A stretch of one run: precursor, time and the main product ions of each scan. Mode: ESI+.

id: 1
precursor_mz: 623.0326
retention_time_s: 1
peak_mz: [540.0070,623.0319,477.9898,558.0175,393.9704,475.9938,455.9861,415.9714,413.9772,541.0074,331.9514,351.9572,289.9444,457.9801,329.9537,353.9545,291.9334,478.9847]
RelativeIntensity: [999,880,387,321,262,231,220,145,139,124,94,77,74,58,54,50,49,46]

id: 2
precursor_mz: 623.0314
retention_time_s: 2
peak_mz: [540.0057,623.0318,477.9892,558.0176,475.9958,393.9699,455.9844,413.9786,415.9714,331.9521,541.0095,289.9409,351.9616,457.9807,478.9913,353.9561,269.9358,290.9267]
RelativeIntensity: [999,903,366,318,237,213,207,144,138,119,116,86,85,60,57,54,44,44]

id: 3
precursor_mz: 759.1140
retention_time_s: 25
peak_mz: [622.0295,121.0640,138.0922,623.0283,540.0089,122.0713,624.0342]
RelativeIntensity: [999,453,136,124,43,32,24]

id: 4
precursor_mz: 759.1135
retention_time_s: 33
peak_mz: [622.0363,121.0669,623.0408,138.0892,540.0042,122.0626,121.1064,114.0625,307.0091,558.9329,662.9998,103.0511,622.7589]
RelativeIntensity: [999,311,141,89,56,49,27,26,21,21,21,21,20]

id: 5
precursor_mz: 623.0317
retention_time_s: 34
peak_mz: [540.0062,623.0316,477.9910,558.0162,455.9865,475.9918,393.9689,415.9716,413.9775,541.0090,331.9529,351.9597,457.9814,289.9430,290.9277,559.0204,478.9837,353.9507]
RelativeIntensity: [999,968,438,310,257,216,203,162,149,133,131,91,73,63,54,52,50,47]

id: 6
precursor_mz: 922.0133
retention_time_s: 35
peak_mz: [922.0167,677.9966,677.9652,864.7117,543.5161,790.0029,791.0001,613.4677]
RelativeIntensity: [999,16,16,14,14,14,14,13]

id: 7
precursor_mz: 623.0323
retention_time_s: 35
peak_mz: [540.0046,623.0328,477.9887,558.0172,475.9925,393.9691,455.9852,415.9694,541.0092,413.9744,331.9538,351.9595,289.9437,457.9844,287.9437,269.9391,329.9570,290.9272]
RelativeIntensity: [999,979,391,348,273,240,225,173,168,159,111,98,80,64,57,54,51,48]

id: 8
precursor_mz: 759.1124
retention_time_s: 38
peak_mz: [622.0317,121.0651,623.0370,138.0912,539.9987,622.9424,153.0651,478.0038,624.0444,621.8468,122.0702,121.0309,166.0979,589.6236,103.0606,624.0058]
RelativeIntensity: [999,407,173,135,61,43,41,31,31,30,26,25,24,21,21,21]

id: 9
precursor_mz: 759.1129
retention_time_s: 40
peak_mz: [622.0308,121.0638,138.0914,623.0349,621.9187,122.0684,540.0059,121.0370,621.8670,624.0334,138.0725,169.9786,622.1632,477.9743]
RelativeIntensity: [999,380,138,123,101,52,43,43,32,29,28,22,22,22]

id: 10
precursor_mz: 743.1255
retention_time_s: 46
peak_mz: [622.0274,105.0664,623.0201,643.9870,122.0902,664.0284,621.8917,558.0204,245.0812,268.0656,705.9831,122.0616,539.9888,621.8396,129.1306]
RelativeIntensity: [999,211,139,91,88,72,63,60,57,53,52,49,47,47,46]

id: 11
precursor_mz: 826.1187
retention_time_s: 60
peak_mz: [622.0339,188.0700,623.0346,205.0970,189.0735,747.0271,206.0990,146.0591,539.9979,621.8649,576.0165,746.9879,622.9630,205.0605,373.0449]
RelativeIntensity: [999,582,215,180,95,41,35,33,33,28,25,24,23,22,20]

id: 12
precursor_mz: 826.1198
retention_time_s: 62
peak_mz: [622.0283,188.0696,205.0945,623.0410,189.0704,146.0546,539.9980,206.1046,621.8397,144.0745,435.8365,477.9524,147.0724]
RelativeIntensity: [999,619,186,184,149,59,43,42,41,36,32,30,29]

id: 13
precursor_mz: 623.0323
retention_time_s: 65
peak_mz: [540.0071,623.0305,477.9893,558.0172,475.9930,393.9672,455.9854,415.9727,331.9527,413.9748,541.0101,351.9617,289.9442,457.9841,353.9563,287.9452,478.9790,269.9382]
RelativeIntensity: [999,844,383,357,229,220,187,138,133,129,103,86,74,65,64,53,53,52]

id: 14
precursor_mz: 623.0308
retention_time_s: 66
peak_mz: [540.0048,623.0330,477.9889,558.0169,475.9916,393.9694,455.9882,413.9757,415.9718,331.9503,541.0087,351.9597,289.9419,457.9822,353.9534,478.9926,559.0175,476.9987]
RelativeIntensity: [999,934,415,314,234,232,191,151,141,115,110,84,76,76,52,51,44,43]

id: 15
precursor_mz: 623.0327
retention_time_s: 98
peak_mz: [540.0064,623.0323,477.9897,558.0197,475.9933,393.9674,455.9872,413.9776,541.0088,415.9710,331.9529,351.9569,353.9522,289.9438,457.9753,559.0229,395.9701,478.9868]
RelativeIntensity: [999,943,407,378,249,212,195,141,139,135,132,87,64,63,62,50,48,48]

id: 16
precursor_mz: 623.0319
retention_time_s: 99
peak_mz: [540.0068,623.0319,477.9900,558.0172,475.9951,455.9862,393.9695,413.9763,415.9729,331.9542,541.0089,351.9594,289.9432,457.9797,287.9472,353.9535,478.9893,333.9472]
RelativeIntensity: [999,902,386,330,217,217,190,138,136,123,114,103,87,75,69,55,54,49]

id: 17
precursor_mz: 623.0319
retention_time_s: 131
peak_mz: [540.0067,623.0313,477.9901,558.0163,393.9704,475.9895,455.9871,413.9731,415.9717,331.9526,541.0071,351.9588,289.9434,457.9790,333.9508,291.9392,373.9611,329.9592]
RelativeIntensity: [999,855,387,309,248,241,191,149,136,128,122,97,88,68,50,50,46,44]

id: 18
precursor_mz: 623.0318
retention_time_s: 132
peak_mz: [540.0062,623.0317,477.9885,558.0167,393.9698,475.9930,455.9860,331.9531,413.9763,415.9699,541.0071,351.9615,289.9428,457.9804,373.9620,353.9554,290.9278,287.9475]
RelativeIntensity: [999,935,382,349,247,214,206,147,146,143,111,89,73,62,61,60,60,55]

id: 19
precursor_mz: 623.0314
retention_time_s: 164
peak_mz: [540.0060,623.0331,477.9883,558.0178,393.9702,475.9919,455.9868,415.9727,413.9764,331.9531,541.0115,351.9590,289.9440,457.9815,287.9463,353.9523,290.9290,373.9653]
RelativeIntensity: [999,895,401,348,245,232,215,155,137,132,124,98,83,61,58,55,50,50]

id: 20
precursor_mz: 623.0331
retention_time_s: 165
peak_mz: [540.0062,623.0317,477.9910,558.0177,393.9716,475.9943,455.9854,413.9788,415.9707,541.0051,331.9541,351.9591,457.9804,289.9422,559.0200,478.9946,290.9235,373.9638]
RelativeIntensity: [999,841,412,325,246,219,205,137,131,120,117,91,76,64,55,52,50,49]

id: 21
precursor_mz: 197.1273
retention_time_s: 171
peak_mz: [195.0898,158.0845,157.0741,136.0264,178.1258,156.0702,185.0782]
RelativeIntensity: [999,993,672,630,476,434,428]

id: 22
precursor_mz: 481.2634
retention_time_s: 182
peak_mz: [481.2614,156.0760,120.0752,136.0804,169.1386,215.1414,233.0981,237.0194,110.0308,209.1456,183.1213,204.1347,169.0161,201.9411,307.1437,370.8156,390.1089,424.1996]
RelativeIntensity: [999,94,86,71,65,64,57,56,56,56,52,51,51,50,49,49,49,49]

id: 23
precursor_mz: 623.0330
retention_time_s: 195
peak_mz: [540.0059,623.0313,477.9900,558.0170,475.9923,393.9680,455.9874,413.9746,415.9742,331.9529,541.0089,351.9635,289.9401,287.9494,333.9479,125.9907,353.9544,290.9260]
RelativeIntensity: [999,941,377,333,236,227,185,142,140,132,130,103,68,63,61,55,55,51]

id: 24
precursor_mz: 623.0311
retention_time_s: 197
peak_mz: [540.0062,623.0311,477.9886,558.0150,475.9944,393.9697,455.9854,331.9542,415.9703,413.9787,541.0090,351.9563,289.9416,478.9793,457.9822,559.0211,287.9473,373.9657]
RelativeIntensity: [999,830,396,312,246,219,180,156,153,149,114,96,60,59,58,54,50,48]

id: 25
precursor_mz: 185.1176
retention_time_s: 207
peak_mz: [160.0729,159.0936,120.0490,116.9744,143.0576,111.0567,104.0447,131.0462,173.0482,103.0535]
RelativeIntensity: [999,697,671,451,389,379,374,369,359,348]

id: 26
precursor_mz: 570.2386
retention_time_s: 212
peak_mz: [570.2388,552.2313,148.0085,500.2370,553.2412,215.1312,516.1882,490.0144,261.1522,263.1340,244.1077,149.0532,242.1344,328.8931,243.1213,397.1637,518.2554,518.2947]
RelativeIntensity: [999,129,114,75,55,53,53,37,35,35,34,33,33,33,32,32,32,32]

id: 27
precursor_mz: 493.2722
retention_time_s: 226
peak_mz: [395.3025,396.3082,395.2216,397.3147,395.1748,211.1376,241.0966,114.0565,120.0839,396.2312,208.0723,223.1491,239.1627,253.0838]
RelativeIntensity: [999,339,110,84,32,32,29,28,27,26,23,23,21,20]

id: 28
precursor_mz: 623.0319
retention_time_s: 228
peak_mz: [540.0076,623.0318,477.9872,558.0187,475.9942,393.9700,455.9885,415.9716,413.9770,331.9541,351.9581,541.0060,289.9451,353.9539,457.9841,287.9484,290.9273,329.9572]
RelativeIntensity: [999,849,371,353,236,219,190,134,123,115,82,72,69,64,61,56,56,46]

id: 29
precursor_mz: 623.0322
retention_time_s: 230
peak_mz: [540.0063,623.0334,477.9874,558.0169,393.9684,475.9944,455.9886,415.9706,413.9761,541.0068,331.9506,351.9590,289.9444,457.9825,478.9875,353.9523,287.9455,269.9380]
RelativeIntensity: [999,992,368,331,235,221,185,143,137,135,102,82,71,67,56,54,53,47]

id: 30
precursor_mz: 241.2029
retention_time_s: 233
peak_mz: [123.1156,140.1401,124.1197,126.0226,95.0826,203.1255,140.1190,121.0986,139.1168,105.0715,145.0991,108.0129,149.1007,121.0514,184.1269,141.1490,109.0819,237.1612]
RelativeIntensity: [999,291,202,197,180,158,158,149,115,104,83,81,76,71,64,59,56,56]

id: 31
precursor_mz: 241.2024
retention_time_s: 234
peak_mz: [123.1154,203.1258,121.0986,140.1440,108.0128,184.1233,123.0788,139.1130,183.1114,126.0254,96.0824,163.0324,195.1162,199.1418,165.1544,186.1250,167.1092]
RelativeIntensity: [999,223,185,184,119,104,90,88,83,81,80,80,76,70,69,68,68]

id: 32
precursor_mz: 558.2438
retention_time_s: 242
peak_mz: [558.2480,522.2261,552.2309,324.1305,552.1602,520.2252,241.9991,540.2280,308.0475,335.2484,521.2146,169.0988,335.2086,413.2480,285.1706,412.2506,197.1171,132.0786]
RelativeIntensity: [999,179,74,67,59,52,48,45,41,41,38,38,35,35,34,34,33,32]

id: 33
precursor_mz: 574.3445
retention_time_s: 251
peak_mz: [451.3233,377.2903,173.1179,161.1309,251.1791,534.2372,213.1467,354.1605,157.1037,503.2941,239.1762,252.1844,250.1005,147.1223,269.0865,502.2604,225.1517,216.9129]
RelativeIntensity: [999,707,654,431,411,402,372,355,352,319,289,289,285,275,275,262,259,256]

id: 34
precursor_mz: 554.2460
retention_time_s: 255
peak_mz: [554.2449,536.2358,537.2407,518.2236,500.2196,148.0033,516.1774,538.2436,501.1880,484.2633,462.2267,519.2361,502.1924,337.2503,534.2111,552.2303,201.1681,309.2569]
RelativeIntensity: [999,162,40,30,22,12,11,10,9,9,8,8,7,7,7,7,6,6]

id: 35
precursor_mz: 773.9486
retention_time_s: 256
peak_mz: [462.2660,480.2760,498.2873,463.2686,337.2511,481.2806,516.2975,464.2676,499.2910,338.2544,482.2779,517.2989,319.2402,500.2852]
RelativeIntensity: [999,501,309,299,170,154,110,98,95,43,40,33,32,25]

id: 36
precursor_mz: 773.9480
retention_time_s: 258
peak_mz: [462.2655,480.2765,463.2703,498.2867,337.2505,481.2802,464.2654,516.2996,499.2893,338.2548,482.2799,500.2888,517.2971,319.2408]
RelativeIntensity: [999,541,298,287,170,150,108,96,79,53,46,32,27,27]

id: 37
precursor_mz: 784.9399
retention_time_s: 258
peak_mz: [462.2665,538.2785,480.2743,463.2694,498.2909,337.2529,539.2808,520.2744,481.2814,540.2783,464.2761,502.2641,521.2682,395.2561,516.3104,319.2366,413.2687,338.2536]
RelativeIntensity: [999,883,469,376,241,217,205,198,165,130,90,90,74,73,72,65,62,55]

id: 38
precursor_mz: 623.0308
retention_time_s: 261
peak_mz: [540.0065,623.0320,477.9880,558.0176,475.9919,393.9687,455.9876,415.9708,413.9779,541.0133,331.9525,351.9595,289.9396,478.9798,457.9819,353.9557,329.9607,373.9648]
RelativeIntensity: [999,986,405,352,226,222,202,171,154,148,120,114,63,59,57,53,52,51]

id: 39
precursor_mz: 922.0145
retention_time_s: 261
peak_mz: [922.0150,462.2613,480.2830,560.2626,463.2716,789.9991,337.2510,480.1857,481.2856,554.2437,464.2865,516.2881,677.9885,498.2584,628.1331,199.1450,498.2942,213.1658]
RelativeIntensity: [999,161,103,45,39,38,38,31,28,27,18,16,15,14,14,14,14,13]

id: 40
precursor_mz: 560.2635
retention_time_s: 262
peak_mz: [560.2610,558.2349,554.2424,524.2325,557.2404,149.9941,337.2567,524.2080,554.2057,169.9819,338.2563,199.1422,555.2324,525.2461,516.1910,536.2397,261.1181,433.1775]
RelativeIntensity: [999,75,71,51,46,46,44,44,37,35,33,32,32,30,29,29,29,28]

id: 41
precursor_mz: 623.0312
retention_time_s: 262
peak_mz: [540.0050,623.0312,477.9886,558.0171,475.9924,393.9710,455.9881,415.9726,413.9787,541.0077,351.9600,331.9518,289.9425,457.9849,478.9891,373.9619,290.9241,291.9373]
RelativeIntensity: [999,914,392,339,265,224,209,164,160,131,104,96,79,73,62,55,53,51]

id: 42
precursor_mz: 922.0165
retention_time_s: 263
peak_mz: [922.0123,462.2700,480.2780,498.2777,560.2669,481.2870,337.2567,554.2285,677.9626,338.2488,463.2525,790.9925,790.0113,208.0672,814.5652,104.1117,463.2970,464.2636]
RelativeIntensity: [999,159,105,41,39,34,32,31,29,25,20,16,15,15,15,14,14,14]

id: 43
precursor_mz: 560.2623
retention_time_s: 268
peak_mz: [560.2620,255.0885,558.2170,525.2468,554.2312,108.0081,461.2896,229.0898,135.0063,185.1234,223.1522,385.1912,151.0465,522.2058,125.9992,177.0965,516.1123,534.1927]
RelativeIntensity: [999,71,69,63,63,62,61,60,60,60,54,53,52,51,48,48,48,48]

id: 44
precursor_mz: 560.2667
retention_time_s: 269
peak_mz: [560.2596,524.2409,522.2228,337.2448,461.2832,506.1787,513.2842,245.0816,393.9393,116.0702,453.2492,536.2410,188.0621]
RelativeIntensity: [999,82,80,72,69,69,66,62,62,58,55,53,52]

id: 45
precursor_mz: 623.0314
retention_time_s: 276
peak_mz: [540.0055,623.0321,477.9882,558.0157,475.9932,393.9704,455.9882,413.9774,415.9706,541.0090,331.9526,351.9587,289.9409,457.9847,478.9845,395.9666,353.9552,291.9356]
RelativeIntensity: [999,978,362,340,218,217,198,160,137,119,113,88,68,68,54,52,49,43]

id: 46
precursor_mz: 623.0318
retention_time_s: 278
peak_mz: [540.0052,623.0311,558.0161,477.9891,475.9932,393.9693,455.9885,415.9702,413.9734,331.9527,541.0084,351.9623,457.9828,289.9422,478.9862,353.9571,395.9672,291.9380]
RelativeIntensity: [999,950,349,343,225,221,165,126,126,110,94,93,64,57,54,44,42,41]

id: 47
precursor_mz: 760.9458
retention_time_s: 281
peak_mz: [464.2807,522.2856,465.2849,504.2698,486.2627,523.2892,482.2883,466.2817,505.2760,524.2834,487.2648,339.2705,483.3023,523.2306,506.2615,148.0006,208.0671,201.1594]
RelativeIntensity: [999,709,332,277,251,176,145,111,106,71,70,46,42,41,36,33,26,21]

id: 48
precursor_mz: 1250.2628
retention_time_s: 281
peak_mz: [464.2816,482.2943,999.6019,500.3011,465.2880,483.2947,1000.6104,999.5349,501.3039,1001.6144,484.2880,466.2853,502.3047,1002.6256,482.1821,999.4309,1002.5753,522.2894]
RelativeIntensity: [999,732,508,409,298,241,231,145,144,119,100,86,81,53,45,43,36,31]

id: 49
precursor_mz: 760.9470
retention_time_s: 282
peak_mz: [464.2803,522.2855,465.2842,486.2639,504.2801,523.2952,482.2898,487.2767,505.2820,466.2780,500.3026,524.2900,339.2604,148.0064,483.2952,208.0602,506.2688,321.2590]
RelativeIntensity: [999,549,228,219,209,178,145,79,78,67,64,54,46,36,32,31,26,24]

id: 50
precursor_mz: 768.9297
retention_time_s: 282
peak_mz: [464.2792,522.2836,465.2789,504.2775,523.2928,466.2825,486.2632,482.2841,502.2074,339.2530,503.2407,208.0677,523.2390,544.2642,201.1604,538.2606,487.2647,505.2753]
RelativeIntensity: [999,415,233,192,119,88,87,86,60,52,51,49,48,46,45,43,42,41]

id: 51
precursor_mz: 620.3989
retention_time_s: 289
peak_mz: [540.0051,477.9901,558.0197,393.9684,475.9920,455.9878,415.9736,413.9746,541.0099,331.9567,444.3696,289.9464,457.9865,351.9582,290.9322,373.9635,395.9611,353.9550]
RelativeIntensity: [999,406,361,227,209,155,149,126,117,99,80,75,63,63,53,49,48,47]

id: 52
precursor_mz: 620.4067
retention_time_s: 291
peak_mz: [540.0059,477.9903,558.0146,393.9689,455.9864,475.9932,415.9732,413.9767,331.9523,541.0096,351.9578,289.9421,269.9383,457.9866,291.9354,478.9924,290.9265,329.9519]
RelativeIntensity: [999,375,358,213,194,192,160,158,119,113,91,63,62,59,51,51,49,49]

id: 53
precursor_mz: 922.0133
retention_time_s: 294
peak_mz: [922.0145,544.2735,790.0125,677.9733,538.1945,545.2863,128.9568,237.1497,692.3593,186.0734,471.2896,781.1327]
RelativeIntensity: [999,48,36,28,24,22,21,20,19,16,16,16]

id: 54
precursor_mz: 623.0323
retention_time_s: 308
peak_mz: [540.0067,623.0328,477.9896,558.0191,393.9697,475.9967,455.9859,541.0111,413.9763,415.9692,331.9537,351.9586,125.9918,395.9652,373.9649,457.9714,478.9855,287.9467]
RelativeIntensity: [999,917,416,324,236,226,215,175,146,141,134,111,70,66,65,64,63,60]

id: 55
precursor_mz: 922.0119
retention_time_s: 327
peak_mz: [922.0155,282.2775,283.2754,282.2139,437.1681,790.0083,789.9510,464.2953,562.2430,284.2778,463.2588,677.9345,545.2910,598.1978,282.1831,677.9756,464.2495,677.8999]
RelativeIntensity: [999,399,51,37,29,28,28,25,24,24,23,22,21,20,20,20,19,19]

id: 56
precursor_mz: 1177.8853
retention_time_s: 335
peak_mz: [357.2766,358.2802,375.2873,376.2893,359.2848,339.2658]
RelativeIntensity: [999,281,136,36,33,26]

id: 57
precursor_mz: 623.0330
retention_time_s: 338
peak_mz: [540.0068,623.0317,477.9886,558.0153,475.9944,393.9694,455.9858,413.9756,331.9531,541.0078,415.9738,351.9587,457.9811,289.9453,290.9322,395.9660,559.0083,269.9357]
RelativeIntensity: [999,928,447,394,231,224,171,156,136,116,113,97,90,57,55,52,52,50]

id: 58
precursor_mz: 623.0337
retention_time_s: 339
peak_mz: [540.0065,623.0314,477.9864,558.0163,393.9708,475.9961,455.9904,413.9756,331.9529,541.0129,415.9710,457.9853,289.9417,351.9600,373.9593,353.9550,291.9416,478.9877]
RelativeIntensity: [999,834,425,333,268,251,206,169,143,125,114,76,67,61,54,52,51,50]

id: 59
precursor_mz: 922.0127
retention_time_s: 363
peak_mz: [922.0023,544.3387,104.1087,485.2628,545.3306,482.2764,184.0770,482.3656,134.9821,486.2771,482.3316,120.0778,518.3611]
RelativeIntensity: [999,262,210,204,77,55,46,46,44,44,41,40,40]

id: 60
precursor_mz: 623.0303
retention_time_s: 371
peak_mz: [623.0330,540.0052,477.9867,558.0167,475.9921,455.9857,393.9684,413.9764,415.9720,331.9466,541.0128,289.9419,351.9576,457.9734,478.9789,353.9578,349.9658,557.9424]
RelativeIntensity: [999,906,385,289,249,214,207,160,158,125,121,89,86,69,67,64,63,56]

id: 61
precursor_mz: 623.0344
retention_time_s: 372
peak_mz: [540.0027,623.0303,477.9872,558.0183,393.9737,475.9936,455.9834,331.9511,413.9753,541.0140,415.9743,289.9490,351.9556,269.9402,457.9830,333.9514,290.9245,329.9551]
RelativeIntensity: [999,922,377,317,273,264,183,163,153,151,146,102,93,76,73,71,66,66]

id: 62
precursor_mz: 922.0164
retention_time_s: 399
peak_mz: [922.0175,301.1331,301.0645,184.0677,546.3581,663.9520,302.1319,790.9916,425.0116,238.9765,249.1498,357.9398,508.2839]
RelativeIntensity: [999,264,73,51,51,49,46,43,39,38,38,37,37]

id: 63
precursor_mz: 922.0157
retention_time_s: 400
peak_mz: [922.0145,301.1343,726.5728,146.9840,303.1457,184.0748,302.1328,678.0043,718.8208,275.1048,487.2713,688.7847,147.0032,437.2100]
RelativeIntensity: [999,355,98,68,58,56,52,49,45,45,43,43,41,38]

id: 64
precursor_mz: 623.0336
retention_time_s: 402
peak_mz: [540.0065,623.0331,477.9895,558.0165,393.9675,455.9854,475.9964,413.9753,415.9750,541.0068,351.9607,289.9428,331.9533,291.9383,329.9573,395.9719,290.9332,373.9580]
RelativeIntensity: [999,973,550,360,318,305,291,204,199,186,119,107,107,86,82,79,72,72]

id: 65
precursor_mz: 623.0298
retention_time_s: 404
peak_mz: [540.0055,623.0327,477.9850,558.0237,393.9708,455.9847,475.9875,331.9509,415.9714,413.9769,541.0106,351.9614,478.9806,289.9453,457.9878,352.9402,311.9478,290.9216]
RelativeIntensity: [999,935,346,325,235,217,208,153,147,128,123,81,81,81,74,66,62,60]

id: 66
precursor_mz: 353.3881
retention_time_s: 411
peak_mz: [184.0737,264.2650,353.3864,125.0009,265.2739,256.2600,265.2474,181.0286,161.0900,95.0816,123.0771,124.1118]
RelativeIntensity: [999,480,242,115,111,87,34,29,27,25,25,24]

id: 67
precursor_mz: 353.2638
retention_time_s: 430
peak_mz: [184.0744,264.2630,124.9982,265.2711,353.2687,256.2663,185.0785,186.0692,265.2378,149.0026,190.0995,98.9863,147.0659,167.0092,119.0528,262.2495]
RelativeIntensity: [999,586,180,162,157,104,101,54,40,39,37,33,31,31,27,27]

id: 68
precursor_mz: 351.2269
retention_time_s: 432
peak_mz: [184.0738,264.2650,184.0377,125.0012,264.2076,265.2674,124.9812,185.0617,107.0831,250.9492,105.0703,264.1705,266.2645,119.0861,282.1215]
RelativeIntensity: [999,454,143,106,56,47,46,31,30,30,29,29,28,28,26]

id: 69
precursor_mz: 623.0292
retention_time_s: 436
peak_mz: [540.0051,623.0297,558.0172,477.9842,413.9754,475.9997,455.9850,393.9687,415.9725,289.9432,343.1943,540.9993,331.9545,478.9915,478.9734,457.9857,329.9590,125.9911]
RelativeIntensity: [999,835,340,328,182,171,162,155,153,141,113,110,97,68,62,61,55,55]

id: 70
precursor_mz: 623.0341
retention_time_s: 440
peak_mz: [540.0038,623.0330,477.9854,475.9937,393.9711,558.0147,455.9807,541.0148,413.9826,331.9526,415.9660,333.9531,457.9773,478.9927,291.9412,351.9601,352.9438,373.9637]
RelativeIntensity: [999,980,316,296,283,246,211,160,146,127,115,107,79,66,65,65,63,55]

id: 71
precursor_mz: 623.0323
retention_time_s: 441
peak_mz: [540.0032,623.0316,477.9881,558.0154,413.9749,475.9957,393.9735,415.9709,455.9905,331.9561,541.0000,351.9522,289.9420,457.9761,353.9514,478.9887,333.9527,291.9432]
RelativeIntensity: [999,775,419,391,261,257,245,186,176,142,130,130,103,93,80,76,71,71]

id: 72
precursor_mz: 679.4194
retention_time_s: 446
peak_mz: [679.4179,184.0724,301.1790,677.4129,148.9784,202.9897,270.9641]
RelativeIntensity: [999,61,47,38,20,19,19]

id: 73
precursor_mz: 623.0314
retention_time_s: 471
peak_mz: [540.0079,623.0303,477.9877,558.0146,475.9930,393.9701,455.9819,415.9698,413.9745,351.9583,331.9511,289.9403,541.0002,290.9316,539.9251,333.9525,354.9268,245.9401]
RelativeIntensity: [999,884,417,353,296,268,238,220,161,156,153,133,108,101,99,69,68,65]

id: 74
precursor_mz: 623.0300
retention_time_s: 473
peak_mz: [540.0043,623.0308,558.0231,477.9908,475.9955,455.9858,393.9704,413.9784,541.0056,415.9692,331.9467,353.9550,289.9456,287.9447,457.9806,290.9216,351.9520,478.9953]
RelativeIntensity: [999,765,313,310,241,233,183,177,159,154,143,108,102,96,88,80,78,65]

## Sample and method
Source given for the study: animalia
MS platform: maXis
Preparation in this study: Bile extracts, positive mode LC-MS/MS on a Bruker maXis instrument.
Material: bile
Method: positive mode LC-MS/MS, maXis
Data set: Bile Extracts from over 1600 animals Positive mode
